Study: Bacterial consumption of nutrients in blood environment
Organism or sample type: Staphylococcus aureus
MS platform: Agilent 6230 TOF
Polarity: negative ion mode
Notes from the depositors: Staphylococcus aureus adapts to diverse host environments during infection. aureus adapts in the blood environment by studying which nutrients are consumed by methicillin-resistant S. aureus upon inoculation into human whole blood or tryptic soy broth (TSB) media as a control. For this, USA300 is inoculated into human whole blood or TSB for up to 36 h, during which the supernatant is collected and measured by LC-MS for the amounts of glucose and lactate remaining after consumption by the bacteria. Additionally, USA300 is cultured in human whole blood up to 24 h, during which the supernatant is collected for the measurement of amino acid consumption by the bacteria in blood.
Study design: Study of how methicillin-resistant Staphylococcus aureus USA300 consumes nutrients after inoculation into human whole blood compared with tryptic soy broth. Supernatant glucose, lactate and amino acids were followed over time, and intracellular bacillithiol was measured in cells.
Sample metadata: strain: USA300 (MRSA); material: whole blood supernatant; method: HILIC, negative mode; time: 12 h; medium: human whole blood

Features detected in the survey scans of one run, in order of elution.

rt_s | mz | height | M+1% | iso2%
764 | 424.896 | 8.5e3 | - | -
764 | 338.975 | 8.2e3 | - | -
764 | 168.958 | 7.9e3 | - | -
764 | 654.808 | 5.9e3 | - | -
765 | 220.962 | 1.5e4 | - | -
765 | 350.921 | 9.9e3 | - | -
765 | 184.949 | 8.5e3 | - | -
765 | 205.958 | 8.3e3 | - | -
765 | 1038.003 | 8.1e3 | - | -
766 | 231.955 | 2.3e4 | - | -
766 | 258.935 | 1.4e4 | - | -
766 | 402.900 | 9.3e3 | - | -
766 | 189.960 | 7.4e3 | - | -
766 | 396.908 | 7.0e3 | - | -
766 | 370.914 | 6.4e3 | - | -
767 | 189.957 | 6.9e3 | - | -
768 | 408.881 | 8.5e3 | - | -
769 | 306.935 | 2.7e4 | - | -
769 | 171.833 | 1.2e4 | - | -
769 | 281.937 | 1.0e4 | - | -
769 | 346.908 | 8.0e3 | - | -
769 | 388.895 | 7.8e3 | - | -
769 | 270.944 | 7.4e3 | - | -
769 | 246.947 | 6.9e3 | - | -
769 | 370.907 | 6.4e3 | - | -
770 | 402.894 | 9.5e3 | - | -
770 | 294.911 | 7.7e3 | - | -
770 | 632.809 | 6.5e3 | - | -
771 | 348.919 | 6.8e3 | - | -
771 | 444.870 | 6.4e3 | - | -
772 | 346.904 | 8.9e3 | - | -
772 | 586.821 | 5.9e3 | - | -
773 | 262.941 | 8.7e3 | - | -
773 | 492.851 | 5.8e3 | - | -
774 | 258.931 | 1.3e4 | - | -
775 | 400.903 | 8.2e3 | - | -
775 | 416.883 | 6.0e3 | - | -
776 | 254.940 | 3.0e4 | 13 | -
776 | 334.920 | 2.0e4 | - | -
776 | 292.937 | 2.0e4 | - | -
776 | 340.925 | 1.5e4 | - | -
776 | 164.835 | 1.4e4 | - | -
776 | 268.938 | 9.9e3 | - | -
776 | 486.867 | 7.9e3 | - | -
776 | 338.969 | 7.5e3 | - | -
776 | 360.914 | 7.4e3 | - | -
776 | 424.889 | 7.1e3 | - | -
776 | 430.870 | 6.0e3 | - | -
777 | 324.927 | 1.7e4 | - | -
777 | 358.920 | 9.8e3 | - | -
777 | 299.932 | 8.8e3 | - | -
777 | 456.861 | 6.2e3 | - | -
777 | 554.834 | 6.1e3 | - | -
777 | 317.923 | 5.9e3 | - | -
778 | 162.962 | 1.1e4 | - | -
778 | 175.966 | 7.8e3 | - | -
778 | 252.950 | 7.3e3 | - | -
779 | 232.946 | 2.0e4 | - | -
779 | 223.949 | 6.6e3 | - | -
779 | 528.847 | 6.1e3 | - | -
780 | 250.946 | 2.8e4 | - | -
780 | 316.928 | 2.7e4 | - | -
780 | 342.927 | 1.1e4 | - | -
780 | 1037.997 | 9.6e3 | - | -
780 | 376.901 | 7.0e3 | - | -
781 | 318.920 | 1.2e4 | - | -
781 | 111.865 | 1.1e4 | - | -
781 | 362.911 | 8.6e3 | - | -
781 | 63.984 | 6.3e3 | - | -
782 | 224.944 | 1.5e4 | - | -
782 | 460.870 | 7.4e3 | - | -
783 | 300.924 | 2.6e4 | - | -
783 | 524.834 | 6.1e3 | - | -
784 | 176.957 | 1.2e4 | - | -
784 | 392.898 | 8.8e3 | - | -
784 | 236.963 | 7.0e3 | - | -
784 | 338.977 | 6.8e3 | - | -
785 | 398.893 | 8.4e3 | - | -
785 | 376.906 | 8.1e3 | - | -
785 | 474.859 | 7.6e3 | - | -
785 | 110.998 | 6.7e3 | - | -
785 | 217.014 | 6.5e3 | - | -
785 | 516.832 | 6.4e3 | - | -
786 | 90.133 | 1.4e4 | - | -
786 | 366.914 | 6.2e3 | - | -
787 | 416.901 | 7.1e3 | - | -
787 | 482.861 | 7.0e3 | - | -
788 | 144.924 | 1.9e4 | - | -
788 | 232.940 | 1.7e4 | - | -
788 | 160.971 | 8.1e3 | - | -
788 | 374.908 | 7.7e3 | - | -
788 | 388.899 | 7.0e3 | - | -
789 | 206.965 | 8.8e3 | - | -
790 | 302.918 | 9.2e3 | - | -
790 | 196.951 | 8.0e3 | - | -
790 | 462.869 | 6.4e3 | - | -
791 | 656.870 | 7.4e3 | - | -
791 | 508.854 | 6.2e3 | - | -
791 | 178.846 | 6.0e3 | - | -
791 | 336.917 | 5.8e3 | - | -
792 | 382.901 | 6.1e3 | - | -
793 | 220.959 | 1.3e4 | - | -
793 | 434.873 | 6.9e3 | - | -
793 | 500.851 | 6.1e3 | - | -
794 | 111.861 | 1.2e4 | - | -
795 | 418.886 | 6.1e3 | - | -
796 | 90.137 | 1.5e4 | - | -
796 | 262.929 | 6.8e3 | - | -
796 | 368.896 | 6.4e3 | - | -
797 | 656.880 | 8.9e3 | - | -
799 | 160.974 | 9.5e3 | - | -
799 | 544.834 | 6.4e3 | - | -
800 | 232.936 | 1.5e4 | - | -
800 | 430.867 | 6.3e3 | - | -
801 | 217.020 | 6.6e3 | - | -
803 | 446.887 | 6.7e3 | - | -
803 | 255.955 | 6.6e3 | - | -
803 | 346.899 | 6.3e3 | - | -
803 | 486.852 | 6.1e3 | - | -
804 | 368.895 | 6.4e3 | - | -
805 | 362.910 | 7.0e3 | - | -
805 | 388.886 | 6.9e3 | - | -
805 | 262.924 | 6.5e3 | - | -
806 | 390.905 | 1.2e4 | - | -
807 | 258.926 | 7.5e3 | - | -
809 | 358.911 | 6.2e3 | - | -
810 | 234.914 | 7.4e3 | - | -
811 | 216.020 | 8.0e3 | - | -
811 | 276.941 | 6.7e3 | - | -
811 | 292.934 | 6.7e3 | - | -
813 | 90.137 | 1.5e4 | - | -
813 | 211.969 | 1.3e4 | - | -
814 | 296.956 | 7.0e3 | - | -
814 | 131.957 | 6.5e3 | - | -
815 | 362.915 | 6.7e3 | - | -
815 | 266.982 | 6.6e3 | - | -
816 | 368.899 | 7.1e3 | - | -
817 | 194.959 | 1.9e4 | - | -
817 | 283.005 | 1.7e4 | - | -
817 | 326.911 | 8.5e3 | - | -
817 | 392.898 | 7.2e3 | - | -
817 | 364.916 | 6.2e3 | - | -
818 | 281.006 | 9.0e3 | - | -
818 | 1022.564 | 9.0e3 | - | -
818 | 171.064 | 7.7e3 | - | -
820 | 250.955 | 1.0e4 | - | -
820 | 196.949 | 9.2e3 | - | -
820 | 382.894 | 6.0e3 | - | -
821 | 300.915 | 1.3e4 | - | -
821 | 398.893 | 6.3e3 | - | -
821 | 266.980 | 5.9e3 | - | -
822 | 178.954 | 1.6e4 | - | -
822 | 232.931 | 1.5e4 | - | -
823 | 324.923 | 8.0e3 | - | -
823 | 258.928 | 6.8e3 | - | -
823 | 186.968 | 6.7e3 | - | -
823 | 466.870 | 6.1e3 | - | -
824 | 1037.991 | 8.3e3 | - | -
825 | 294.948 | 6.3e3 | - | -
825 | 338.905 | 5.9e3 | - | -
826 | 250.957 | 9.4e3 | - | -
826 | 216.943 | 8.0e3 | - | -
827 | 544.835 | 7.0e3 | - | -
828 | 388.884 | 7.4e3 | - | -
828 | 175.970 | 6.8e3 | - | -
829 | 160.971 | 7.4e3 | - | -
830 | 137.006 | 9.6e3 | - | -
830 | 408.894 | 8.8e3 | - | -
832 | 416.894 | 6.8e3 | - | -
832 | 436.875 | 6.4e3 | - | -
833 | 1038.003 | 8.9e3 | - | -
833 | 206.968 | 6.0e3 | - | -
835 | 181.976 | 6.3e3 | - | -
836 | 266.937 | 8.2e3 | - | -
837 | 192.971 | 2.0e4 | - | -
837 | 222.950 | 9.9e3 | - | -
837 | 137.003 | 9.1e3 | - | -
838 | 374.907 | 7.0e3 | - | -
838 | 482.860 | 6.6e3 | - | -
839 | 316.934 | 1.4e4 | - | -
839 | 240.942 | 8.8e3 | - | -
839 | 376.903 | 6.7e3 | - | -
839 | 266.982 | 5.9e3 | - | -
840 | 235.951 | 9.2e3 | - | -
843 | 222.953 | 9.9e3 | - | -
843 | 340.923 | 7.7e3 | - | -
845 | 1021.633 | 1.2e4 | - | -
845 | 175.966 | 7.4e3 | - | -
845 | 508.860 | 6.5e3 | - | -
847 | 232.925 | 1.7e4 | - | -
847 | 334.926 | 1.0e4 | - | -
847 | 196.949 | 9.7e3 | - | -
847 | 222.950 | 8.5e3 | - | -
849 | 362.910 | 7.7e3 | - | -
849 | 203.965 | 7.0e3 | - | -
849 | 273.951 | 6.6e3 | - | -
850 | 76.959 | 5.8e3 | - | -
851 | 217.019 | 6.9e3 | - | -
851 | 258.925 | 6.6e3 | - | -
851 | 178.843 | 6.3e3 | - | -
